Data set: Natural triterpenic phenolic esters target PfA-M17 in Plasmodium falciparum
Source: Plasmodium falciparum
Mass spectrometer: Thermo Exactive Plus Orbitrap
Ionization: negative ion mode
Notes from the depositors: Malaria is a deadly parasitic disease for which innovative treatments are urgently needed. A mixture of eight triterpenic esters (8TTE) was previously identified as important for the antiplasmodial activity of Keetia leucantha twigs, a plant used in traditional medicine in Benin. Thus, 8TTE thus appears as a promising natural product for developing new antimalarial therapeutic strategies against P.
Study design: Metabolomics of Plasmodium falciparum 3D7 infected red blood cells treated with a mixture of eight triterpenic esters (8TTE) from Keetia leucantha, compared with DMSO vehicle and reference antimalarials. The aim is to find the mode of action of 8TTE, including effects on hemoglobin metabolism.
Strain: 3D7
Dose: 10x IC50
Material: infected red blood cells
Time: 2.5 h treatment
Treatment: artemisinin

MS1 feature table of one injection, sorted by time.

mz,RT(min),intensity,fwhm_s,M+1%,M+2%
943.386,13.69,6.9e5,6,-,-
898.922,13.69,6.5e5,5,67,-
651.410,13.69,5.5e5,9,-,-
742.067,13.70,4.3e6,6,27,7
986.402,13.70,1.4e6,6,20,-
810.439,13.70,1.3e6,7,16,-
259.057,13.70,1.1e6,5,13,-
827.374,13.70,9.7e5,8,-,-
173.012,13.70,7.4e5,9,-,-
641.321,13.70,7.1e5,7,-,-
350.909,13.71,2.6e6,4,-,-
350.931,13.71,2.2e6,9,-,-
141.092,13.71,6.1e5,4,-,-
174.973,13.72,1.4e6,6,-,-
422.025,13.72,1.1e6,7,12,-
174.938,13.72,1.1e6,2,-,-
129.019,13.72,1.0e6,5,-,-
348.973,13.72,1.0e6,7,8,39
465.357,13.72,7.4e5,10,-,-
224.023,13.72,6.2e5,7,-,-
219.562,13.72,5.4e5,5,-,-
111.009,13.73,1.8e6,9,-,-
320.978,13.73,1.4e6,6,-,-
154.998,13.73,1.1e6,5,9,-
496.942,13.73,1.1e6,6,-,-
579.795,13.73,9.3e5,14,-,-
493.062,13.73,8.4e5,5,-,-
526.866,13.73,7.7e5,6,-,-
159.985,13.73,5.6e5,6,-,-
403.831,13.74,2.4e6,27,-,-
289.067,13.74,2.2e6,7,12,-
228.051,13.74,1.7e6,6,8,-
317.098,13.74,8.9e5,5,16,-
480.042,13.75,1.1e6,5,-,-
304.078,13.75,9.6e5,5,-,-
174.943,13.76,5.6e5,2,-,-
324.050,13.78,1.1e6,6,-,-
175.021,13.78,7.9e5,3,-,-
350.911,13.80,1.4e6,5,-,-
337.104,13.80,6.4e5,5,20,-
209.058,13.80,6.0e5,13,-,-
174.973,13.80,5.6e5,3,-,-
159.066,13.81,2.6e6,7,8,-
268.132,13.81,2.2e6,9,13,32
548.866,13.81,8.9e5,12,-,-
280.131,13.81,7.4e5,10,14,34
588.074,13.81,5.5e5,6,17,-
174.893,13.82,8.7e5,11,-,-
309.039,13.82,6.5e5,6,-,-
839.048,13.82,6.1e5,6,33,-
663.085,13.83,1.1e6,6,26,5
414.044,13.83,1.0e6,3,18,-
331.039,13.83,5.8e5,5,20,-
338.988,13.84,4.5e6,6,7,29
514.952,13.84,2.6e6,5,8,-
690.916,13.84,5.8e5,6,-,-
442.016,13.85,3.8e6,5,12,-
578.958,13.85,3.0e6,5,11,4
617.980,13.85,1.2e6,5,11,-
271.057,13.85,7.9e5,4,-,-
754.921,13.85,7.5e5,5,12,-
518.902,13.86,1.6e6,5,6,4
274.166,13.86,1.2e6,59,-,-
465.031,13.86,5.9e5,5,-,-
256.970,13.86,5.5e5,5,-,-
228.196,13.86,2.0e6,55,-,-
176.926,13.87,1.6e6,5,-,-
528.863,13.88,7.0e5,6,-,-
500.962,13.88,6.6e5,4,-,-
176.935,13.89,2.9e6,6,-,-
352.899,13.89,1.4e6,6,-,-
140.967,13.91,1.9e6,5,-,-
370.891,13.91,1.5e6,4,-,-
624.851,13.92,1.9e6,6,-,-
270.976,13.92,7.7e5,6,-,-
401.050,13.93,2.7e6,5,13,4
203.056,13.93,6.7e5,6,-,-
111.081,13.94,4.1e6,3,-,-
155.071,13.94,3.1e6,2,-,-
131.071,13.94,1.9e6,10,9,-
174.973,13.94,5.6e5,5,-,-
145.087,13.95,2.1e6,7,-,-
479.046,13.95,6.4e5,6,12,-
347.171,13.96,2.2e6,5,20,-
154.965,13.96,8.3e5,5,-,-
156.074,13.96,6.9e5,2,-,-
350.931,13.96,6.0e5,4,-,-
350.910,13.96,5.7e5,9,-,-
175.020,13.96,5.5e5,5,-,-
214.181,13.97,5.6e6,3,-,-
558.063,13.97,9.0e5,6,20,-
196.976,13.97,7.0e5,6,-,-
174.960,13.98,2.1e6,9,-,-
136.076,13.98,9.3e5,14,8,-
208.061,13.98,7.5e5,5,12,-
141.055,13.99,1.1e6,6,-,-
111.081,14.01,4.7e6,6,-,-
598.051,14.03,2.0e6,5,14,5
161.082,14.03,2.0e6,3,-,-
372.902,14.03,1.1e6,12,-,-
